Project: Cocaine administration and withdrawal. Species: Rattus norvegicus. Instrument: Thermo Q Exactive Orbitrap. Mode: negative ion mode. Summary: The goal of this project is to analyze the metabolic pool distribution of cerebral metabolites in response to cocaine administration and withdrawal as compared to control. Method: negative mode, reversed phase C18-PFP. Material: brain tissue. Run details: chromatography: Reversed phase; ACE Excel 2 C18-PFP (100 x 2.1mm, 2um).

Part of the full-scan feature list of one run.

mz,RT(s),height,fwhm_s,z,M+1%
995.2,331,9.8e3,3,-,-
542.0,331,9.7e3,2,-,-
969.2,331,9.1e3,3,-,-
981.9,331,9.1e3,3,-,-
839.6,331,8.7e3,2,-,-
375.3,331,8.4e3,4,-,-
684.7,331,8.2e3,2,-,-
410.4,331,7.2e3,6,-,-
164.1,331,6.9e3,3,-,-
339.0,331,2.5e4,3,-,-
731.3,331,2.0e4,7,-,-
969.9,331,1.6e4,5,1,94
937.5,331,1.5e4,6,-,-
693.9,331,1.3e4,3,-,-
955.5,331,1.3e4,3,-,-
895.3,331,1.0e4,2,-,-
922.4,331,9.1e3,2,-,-
699.7,331,8.9e3,6,-,-
534.7,331,8.8e3,4,-,-
496.5,331,8.5e3,4,-,-
846.9,331,8.3e3,3,-,-
384.6,331,8.0e3,4,-,-
161.1,331,7.2e3,3,-,-
752.9,331,7.1e3,3,-,-
800.0,331,7.1e3,2,-,-
740.6,331,7.1e3,5,-,-
818.6,331,6.6e3,3,-,-
881.0,331,6.0e3,3,-,-
908.9,331,2.2e4,3,-,-
693.4,331,1.8e4,3,-,-
940.6,331,1.6e4,4,-,-
227.1,331,1.1e4,5,-,-
947.6,331,1.1e4,2,-,-
936.1,331,1.1e4,5,-,-
519.7,331,1.0e4,3,-,-
822.6,331,9.5e3,4,-,-
203.1,331,9.4e3,2,-,-
581.0,331,9.4e3,3,-,-
670.6,331,9.3e3,5,-,-
228.4,331,6.2e3,5,-,-
467.3,331,5.9e3,3,-,-
899.1,332,1.9e4,6,-,-
869.5,332,1.8e4,3,-,-
634.7,332,1.7e4,5,-,-
911.2,332,1.7e4,2,-,-
533.0,332,1.6e4,2,-,-
372.3,332,1.6e4,3,-,-
960.4,332,1.5e4,2,-,-
992.7,332,1.3e4,4,-,-
665.9,332,1.1e4,3,-,-
967.8,332,1.0e4,5,-,-
946.2,332,1.0e4,4,-,-
349.3,332,1.0e4,1,-,-
907.3,332,9.7e3,2,-,-
979.4,332,9.1e3,2,-,-
881.6,332,8.2e3,4,-,-
628.6,332,8.0e3,7,-,-
622.8,332,7.0e3,2,-,-
696.7,332,6.8e3,5,-,-
397.2,332,6.2e3,4,-,-
871.3,332,2.6e4,3,1,78
651.3,332,2.1e4,2,1,57
896.4,332,1.9e4,5,-,-
391.4,332,1.1e4,5,-,-
397.5,332,9.4e3,4,-,-
883.2,332,8.2e3,5,-,-
197.1,332,8.0e3,4,-,-
797.5,332,8.0e3,4,-,-
657.3,332,7.8e3,3,-,-
503.2,332,7.6e3,3,-,-
754.7,332,7.3e3,5,-,-
803.8,332,7.2e3,4,-,-
783.5,332,6.7e3,3,-,-
536.7,332,6.5e3,2,-,-
741.6,332,6.5e3,2,-,-
669.7,332,6.4e3,4,-,-
912.2,333,2.7e4,5,-,-
616.0,333,2.2e4,2,-,-
382.3,333,1.7e4,4,-,-
854.8,333,1.4e4,2,-,-
381.3,333,1.4e4,5,-,-
400.3,333,9.3e3,4,-,-
630.9,333,8.7e3,4,-,-
715.7,333,1.4e4,3,-,-
606.0,333,1.1e4,2,-,-
553.6,333,9.2e3,3,-,-
361.5,333,7.5e3,3,-,-
524.4,333,7.3e3,2,-,-
433.3,333,2.7e4,2,-,-
916.1,333,2.3e4,4,-,-
856.7,333,1.3e4,4,-,-
844.6,333,1.2e4,1,-,-
682.3,333,1.1e4,3,-,-
591.8,333,1.1e4,3,-,-
736.5,333,9.7e3,2,-,-
823.4,333,9.6e3,3,-,-
583.8,333,9.1e3,4,-,-
327.2,333,8.5e3,3,-,-
950.1,333,8.3e3,2,-,-
522.3,333,7.8e3,2,-,-
653.7,333,7.5e3,4,-,-
406.7,333,6.1e3,5,-,-
394.3,334,2.6e4,3,-,-
977.0,334,1.4e4,2,-,-
352.5,334,9.0e3,2,-,-
392.9,334,3.2e4,4,-,-
852.5,334,3.0e4,3,-,-
954.3,334,3.0e4,1,-,-
849.4,334,2.5e4,16,-,-
975.4,334,2.4e4,2,-,-
789.6,334,2.4e4,3,-,-
980.3,334,2.3e4,2,-,-
971.1,334,2.3e4,3,-,-
997.5,334,2.2e4,2,-,-
676.8,334,2.1e4,1,-,-
999.0,334,1.8e4,2,1,34
957.3,334,1.7e4,2,-,-
518.6,334,1.7e4,3,-,-
404.4,334,1.5e4,6,-,-
968.9,334,1.5e4,7,-,-
487.3,334,1.4e4,2,-,-
756.3,334,1.3e4,6,-,-
702.8,334,1.2e4,4,-,-
558.4,334,1.2e4,3,-,-
730.7,334,1.2e4,3,-,-
387.4,334,9.0e3,3,-,-
613.3,334,8.8e3,2,-,-
495.5,334,8.5e3,6,-,-
804.6,334,7.4e3,5,-,-
793.0,334,6.9e3,3,-,-
830.9,335,3.5e4,4,-,-
965.5,335,3.3e4,2,-,-
649.7,335,3.1e4,8,-,-
534.3,335,3.0e4,2,-,-
582.1,335,2.5e4,2,1,50
995.7,335,2.2e4,2,-,-
722.5,335,2.2e4,2,-,-
967.4,335,2.1e4,2,1,77
864.4,335,1.8e4,6,1,59
668.6,335,1.7e4,7,-,-
213.2,335,1.5e4,8,-,-
767.3,335,1.3e4,4,-,-
780.4,335,9.8e3,2,-,-
743.9,335,9.0e3,3,-,-
536.3,335,8.9e3,1,-,-
426.3,335,8.6e3,3,-,-
982.4,335,7.9e3,4,-,-
165.1,335,7.9e3,8,-,-
574.2,335,7.2e3,2,-,-
497.4,335,7.0e3,3,-,-
651.2,335,3.7e4,2,-,-
795.9,335,3.2e4,3,1,39
416.3,335,2.8e4,2,-,-
431.1,335,2.7e4,2,-,-
351.3,335,2.6e4,6,-,-
764.5,335,2.5e4,2,-,-
401.3,335,2.0e4,2,-,-
762.7,335,1.9e4,4,1,76
129.0,335,1.8e4,6,-,-
917.3,335,1.8e4,9,-,-
978.7,335,1.7e4,2,-,-
595.3,335,1.6e4,3,-,-
402.4,335,1.5e4,2,-,-
965.8,335,1.5e4,6,-,-
386.7,335,1.5e4,3,-,-
684.6,335,1.3e4,2,-,-
171.1,335,1.3e4,2,-,-
572.7,335,1.3e4,3,1,59
460.5,335,1.3e4,8,-,-
806.5,335,1.2e4,4,1,80
379.2,335,1.1e4,4,-,-
919.3,335,1.1e4,6,-,-
507.5,335,9.4e3,9,-,-
513.5,335,8.4e3,1,-,-
587.5,335,7.1e3,7,-,-
832.6,335,3.7e4,7,-,-
796.7,335,3.3e4,3,-,-
955.0,335,2.3e4,4,-,-
944.5,335,1.8e4,4,-,-
943.7,335,1.7e4,5,-,-
969.5,335,1.7e4,4,-,-
782.5,335,1.6e4,4,-,-
642.2,335,1.1e4,3,1,58
708.1,335,1.1e4,3,-,-
510.3,335,1.0e4,4,-,-
737.6,335,1.0e4,3,-,-
794.2,335,8.8e3,6,-,-
413.1,335,8.7e3,4,-,-
735.0,335,7.4e3,8,-,-
663.5,335,7.0e3,3,-,-
841.6,335,6.6e3,5,-,-
732.6,336,2.9e4,3,-,-
686.6,336,2.8e4,4,-,-
851.2,336,2.6e4,2,-,-
576.0,336,2.3e4,2,-,-
982.0,336,2.1e4,3,-,-
979.3,336,2.0e4,5,-,-
249.2,336,2.0e4,2,-,-
907.0,336,1.6e4,3,-,-
527.7,336,1.4e4,3,-,-
846.4,336,1.4e4,7,-,-
705.7,336,1.3e4,3,1,72
669.4,336,1.3e4,3,-,-
437.5,336,1.3e4,4,-,-
726.5,336,1.3e4,2,-,-
424.5,336,1.3e4,4,-,-
773.4,336,1.2e4,6,-,-
720.4,336,1.1e4,4,-,-
709.1,336,1.0e4,4,-,-
793.8,336,1.0e4,8,-,-
243.2,336,9.6e3,3,-,-
727.8,336,8.9e3,7,-,-
921.2,336,8.6e3,3,-,-
169.1,336,8.2e3,7,-,-
983.4,336,7.9e3,6,-,-
181.1,336,7.0e3,3,-,-
769.9,336,5.8e3,3,-,-
342.3,336,5.8e3,6,-,-
777.7,336,5.8e3,4,-,-
905.3,336,3.6e4,4,-,-
620.7,336,3.4e4,11,-,-
931.6,336,3.2e4,3,-,-
578.3,336,2.9e4,3,-,-
343.2,336,2.7e4,2,-,-
231.3,336,2.6e4,2,-,-
731.1,336,1.9e4,2,-,-
826.8,336,1.9e4,4,-,-
689.4,336,1.8e4,3,-,-
417.4,336,1.6e4,2,-,-
465.3,336,1.6e4,2,-,-
323.3,336,1.5e4,4,-,-
324.4,336,1.3e4,5,-,-
385.4,336,1.3e4,1,-,-
909.6,336,1.3e4,2,1,84
791.7,336,1.3e4,3,-,-
225.2,336,1.2e4,5,-,-
174.9,336,1.1e4,3,-,-
399.3,336,1.0e4,4,-,-
538.8,336,8.5e3,3,-,-
189.2,336,7.8e3,4,-,-
800.3,336,7.4e3,6,-,-
843.4,336,7.1e3,3,-,-
338.4,336,6.0e3,2,-,-
629.5,337,3.0e4,3,-,-
634.8,337,2.8e4,3,-,-
392.0,337,2.1e4,6,-,-
847.7,337,1.8e4,7,-,-
973.7,337,1.7e4,2,-,-
474.2,337,1.6e4,3,-,-
354.6,337,1.4e4,7,-,-
505.4,337,1.3e4,2,-,-
706.2,337,1.2e4,6,-,-
299.4,337,1.1e4,4,-,-
457.3,337,1.1e4,3,-,-
250.5,337,9.3e3,6,-,-
879.7,337,8.6e3,2,-,-
674.7,337,3.0e4,5,-,-
409.3,337,2.9e4,5,-,-
923.4,337,2.6e4,6,-,-
621.6,337,2.6e4,2,1,32
564.9,337,2.5e4,2,-,-
990.0,337,2.3e4,2,-,-
481.4,337,1.5e4,5,-,-
882.5,337,1.5e4,21,-,-
844.7,337,1.5e4,3,-,-
758.4,337,1.3e4,2,-,-
499.0,337,1.2e4,2,-,-
523.3,337,1.2e4,5,-,-
745.5,337,1.1e4,2,-,-
452.5,337,1.1e4,2,-,-
180.1,337,1.0e4,2,-,-
671.1,337,9.3e3,7,-,-
678.3,337,7.2e3,7,-,-
816.7,337,6.1e3,4,-,-
591.8,337,2.3e4,3,-,-
391.4,337,2.2e4,2,-,-
820.5,337,2.2e4,3,1,53
423.5,337,1.6e4,7,-,-
593.0,337,1.5e4,5,-,-
742.6,337,1.5e4,3,-,-
827.6,337,1.5e4,5,-,-
228.7,337,1.1e4,4,-,-
854.7,337,1.1e4,13,-,-
770.3,337,8.9e3,3,-,-
137.0,337,8.8e3,4,-,-
934.5,337,7.9e3,3,-,-
466.5,337,7.2e3,5,-,-
340.4,337,6.6e3,5,-,-
370.4,337,6.3e3,8,-,-
898.1,338,2.5e4,4,-,-
915.6,338,2.3e4,2,-,-
808.0,338,2.3e4,2,-,-
871.2,338,1.5e4,3,-,-
730.4,338,1.5e4,5,-,-
944.9,338,1.4e4,5,-,-
972.7,338,1.3e4,10,-,-
953.5,338,1.0e4,2,-,-
805.0,338,8.5e3,6,-,-
700.5,338,5.8e3,6,-,-
928.3,338,2.2e4,6,-,-
925.5,338,2.0e4,2,1,78
797.5,338,1.8e4,3,-,-
924.3,338,1.8e4,4,-,-
774.5,338,1.3e4,3,1,52
864.4,338,1.3e4,2,1,76
691.7,338,1.2e4,4,-,-
911.5,338,1.1e4,2,-,-
690.5,338,1.0e4,2,-,-
710.5,338,9.5e3,7,-,-
280.5,338,8.4e3,2,-,-
694.7,338,7.7e3,2,-,-
976.4,338,6.4e3,4,-,-
764.2,338,6.0e3,5,-,-
473.3,339,1.9e4,4,-,-
855.8,339,1.7e4,2,1,62
945.9,339,1.5e4,3,-,-
991.6,339,1.3e4,3,-,-
681.5,339,1.2e4,3,-,-
892.4,339,1.2e4,8,-,-
893.3,339,1.1e4,5,-,-
907.4,339,9.8e3,2,-,-
502.4,339,8.5e3,3,-,-
416.2,339,8.5e3,5,-,-
698.9,339,8.0e3,5,-,-
740.7,339,7.0e3,4,-,-
513.0,339,6.1e3,3,-,-
854.1,339,5.8e3,4,-,-
455.4,339,5.7e3,2,-,-
275.3,339,3.3e4,2,1,27
219.2,339,3.0e4,2,1,22
257.3,339,2.8e4,2,-,-
329.4,339,2.5e4,2,-,-
583.9,339,2.3e4,1,-,-
883.5,339,2.1e4,6,-,-
289.3,339,1.7e4,2,-,-
355.2,339,1.5e4,2,-,-
971.1,339,1.5e4,2,-,-
909.6,339,1.4e4,5,-,-
965.2,339,1.2e4,2,-,-
922.4,339,1.2e4,2,-,-
806.2,339,1.0e4,4,-,-
682.5,339,9.9e3,2,-,-
748.6,339,9.5e3,2,-,-
417.1,339,9.2e3,5,-,-
707.8,339,9.0e3,6,-,-
704.2,339,7.9e3,3,-,-
665.9,339,6.9e3,3,-,-
619.7,339,6.3e3,2,-,-
392.5,340,2.7e4,3,-,-
325.3,340,1.8e4,4,-,-
993.0,340,1.7e4,5,-,-
978.0,340,1.7e4,4,-,-
819.9,340,1.6e4,3,-,-
845.7,340,1.2e4,4,-,-
638.8,340,9.5e3,3,-,-
952.5,340,9.5e3,5,-,-
399.6,340,7.7e3,3,-,-
295.3,340,3.6e4,2,1,26
659.6,340,2.5e4,11,-,-
538.4,340,1.9e4,2,1,36
896.5,340,1.8e4,2,-,-
407.4,340,1.5e4,2,-,-
451.7,340,1.3e4,2,-,-
657.4,340,1.2e4,6,-,-
857.0,340,1.1e4,5,-,-
784.6,340,1.1e4,5,-,-
254.5,340,9.5e3,5,-,-
984.5,340,8.1e3,4,-,-
771.9,340,7.3e3,4,-,-
606.7,340,6.6e3,2,-,-
916.2,340,3.1e4,3,-,-
838.5,340,1.2e4,12,-,-
963.7,340,1.2e4,3,-,-
692.1,340,1.1e4,3,-,-
960.2,340,1.1e4,7,-,-
983.9,340,1.0e4,5,-,-
535.7,340,9.3e3,4,-,-
666.3,340,8.6e3,4,-,-
947.1,340,7.6e3,4,-,-
702.8,340,7.3e3,6,-,-
757.6,340,6.5e3,6,-,-
619.1,340,6.0e3,2,-,-
993.8,341,1.6e4,6,1,67
872.1,341,9.3e3,7,-,-
703.7,341,9.1e3,4,-,-
135.1,341,7.5e3,8,-,-
829.4,341,7.2e3,7,-,-
400.4,341,7.0e3,3,-,-
580.2,341,3.5e4,2,-,-
594.0,341,2.5e4,3,-,-
908.9,341,1.5e4,3,1,67
941.9,341,1.4e4,11,-,-
356.4,341,1.3e4,3,-,-
971.4,341,1.3e4,3,-,-
935.8,341,1.2e4,1,-,-
851.4,341,1.2e4,7,-,-
974.0,341,1.1e4,5,-,-
932.3,341,1.1e4,3,-,-
943.2,341,1.0e4,3,-,-
921.8,341,9.9e3,2,-,-
